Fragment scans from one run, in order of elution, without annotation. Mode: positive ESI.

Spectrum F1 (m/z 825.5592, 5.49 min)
strong (>30%): 825.5607
medium (5-30%): 311.2784 532.3257
weak (<5%): 346.1040 523.4704 533.3296

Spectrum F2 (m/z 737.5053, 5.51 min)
strong (>30%): 737.5049
weak (<5%): 311.2778 312.2844 644.0132

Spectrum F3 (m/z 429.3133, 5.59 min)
strong (>30%): 429.3118
medium (5-30%): 84.0471 95.0530 129.0767 186.0914 299.2435 301.1003 311.2815 327.2779 328.2788

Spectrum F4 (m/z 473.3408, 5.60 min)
strong (>30%): 251.0301 473.3387
medium (5-30%): 307.0959 363.1621
weak (<5%): 252.0317

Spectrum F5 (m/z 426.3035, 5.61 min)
strong (>30%): 129.0751 299.2465 301.1029 327.2770
medium (5-30%): 84.0475 95.0543 109.0711 300.2533 309.2690 328.2780

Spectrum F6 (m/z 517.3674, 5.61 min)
strong (>30%): 517.3658
weak (<5%): 251.0333 307.0978 363.1621 515.2570

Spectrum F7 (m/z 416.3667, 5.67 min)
strong (>30%): 132.0746 311.2828
medium (5-30%): 114.0618 150.0879 251.0284 312.2867 416.3661
weak (<5%): 88.0433 133.0794 313.2902

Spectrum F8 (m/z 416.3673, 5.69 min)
strong (>30%): 132.0746 311.2823
medium (5-30%): 114.0619 133.0786 150.0872 312.2873 416.3665
weak (<5%): 88.0432 251.0307 313.2906

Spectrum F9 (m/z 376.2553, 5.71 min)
strong (>30%): 119.0569 145.0757 159.0923
medium (5-30%): 86.0271 117.0416 120.0608 131.0582 146.0792 376.2529
weak (<5%): 160.0958

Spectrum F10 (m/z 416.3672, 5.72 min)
strong (>30%): 132.0749 311.2823
medium (5-30%): 114.0616 133.0797 150.0860 312.2861 416.3665
weak (<5%): 88.0416 109.0705 313.2895

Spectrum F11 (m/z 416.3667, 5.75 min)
strong (>30%): 132.0744 311.2821
medium (5-30%): 114.0620 150.0881 312.2866 416.3671
weak (<5%): 88.0432 133.0785 251.0323 313.2851

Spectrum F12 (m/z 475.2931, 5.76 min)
strong (>30%): 251.0307 307.0974 363.1623
medium (5-30%): 252.0353 308.1016 364.1662 419.2247
weak (<5%): 174.9940 309.0979 473.3375

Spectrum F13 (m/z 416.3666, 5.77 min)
strong (>30%): 132.0750 311.2824
medium (5-30%): 88.0437 114.0629 150.0866 312.2861 416.3647
weak (<5%): 115.0659 133.0771 313.2946

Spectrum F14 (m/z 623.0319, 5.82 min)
strong (>30%): 477.9849 540.0034 558.0146 623.0312
medium (5-30%): 331.9432 393.9636 413.9705 415.9653 455.9818 475.9895

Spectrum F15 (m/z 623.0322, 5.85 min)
strong (>30%): 477.9848 540.0038 558.0140 623.0312
medium (5-30%): 331.9430 393.9633 413.9703 415.9669 455.9823 475.9897

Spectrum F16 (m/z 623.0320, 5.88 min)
strong (>30%): 477.9847 540.0031 558.0155 623.0322
medium (5-30%): 331.9435 393.9631 413.9702 415.9661 455.9827 475.9902

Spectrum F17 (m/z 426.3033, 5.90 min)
strong (>30%): 299.2434 301.1037 311.2823 327.2807
medium (5-30%): 84.0465 95.0540 109.0698 129.0740 300.2505 315.1099

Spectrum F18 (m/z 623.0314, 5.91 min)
strong (>30%): 477.9848 540.0040 558.0155 623.0311
medium (5-30%): 331.9428 393.9631 413.9698 415.9662 455.9824 475.9886

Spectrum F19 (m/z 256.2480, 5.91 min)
strong (>30%): 256.2481
medium (5-30%): 88.0422 102.0600 158.1299
weak (<5%): 74.0221 116.0798 214.1963

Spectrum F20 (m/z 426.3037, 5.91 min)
strong (>30%): 84.0471 299.2454 301.1038 311.2835 327.2772
medium (5-30%): 95.0531 203.1199 284.0735 300.2515 328.2823

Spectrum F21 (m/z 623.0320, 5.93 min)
strong (>30%): 477.9857 540.0038 558.0146 623.0309
medium (5-30%): 331.9432 393.9630 413.9706 415.9657 455.9826 475.9885

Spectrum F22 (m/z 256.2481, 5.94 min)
strong (>30%): 256.2482
medium (5-30%): 88.0422 102.0610
weak (<5%): 74.0230 100.0444 144.1118 158.1312

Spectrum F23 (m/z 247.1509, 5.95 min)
strong (>30%): 124.0589
medium (5-30%): 70.0315 83.0270 98.0276 107.0303 120.0503 148.0610 154.0494 165.0880 206.1184

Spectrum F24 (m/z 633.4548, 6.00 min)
strong (>30%): 633.4526
medium (5-30%): 353.2537

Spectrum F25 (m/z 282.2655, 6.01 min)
strong (>30%): 69.0342 83.0516 93.0374 95.0536 97.0331 97.0692 107.0551 121.0724 125.0683 135.0890

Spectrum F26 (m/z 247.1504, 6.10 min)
strong (>30%): 124.0592
medium (5-30%): 98.0287 107.0295 120.0531 148.0620 154.0521 155.0536 165.0902
weak (<5%): 83.0264 103.0238

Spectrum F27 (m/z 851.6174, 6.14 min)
strong (>30%): 551.5014 552.5057
medium (5-30%): 301.1027 553.5052 851.6211
weak (<5%): 95.0532 111.0887 299.2413 302.1068 593.5504

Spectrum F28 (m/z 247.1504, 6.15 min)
strong (>30%): 124.0585
medium (5-30%): 83.0251 120.0520 148.0614 154.0472 165.0891
weak (<5%): 70.0273 98.0260 107.0298 125.0615

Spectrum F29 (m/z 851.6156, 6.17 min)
strong (>30%): 551.5018 552.5051
medium (5-30%): 301.1086 553.5112 593.5521 851.6215
weak (<5%): 109.0735 207.1855 235.2257 302.1007

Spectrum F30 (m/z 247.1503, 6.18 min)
strong (>30%): 124.0587
medium (5-30%): 103.0239 107.0297 120.0520 148.0618 154.0485 165.0895
weak (<5%): 83.0276 98.0289 125.0619

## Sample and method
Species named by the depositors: Skin microbe isolates
Mass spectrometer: impact HD
Sample: material: culture extract of skin isolate; medium: TSB; setting: human skin isolate; extract: SPE HLB, 100% MeOH elution
Title: Human Skin Microbiome Isolates
Repository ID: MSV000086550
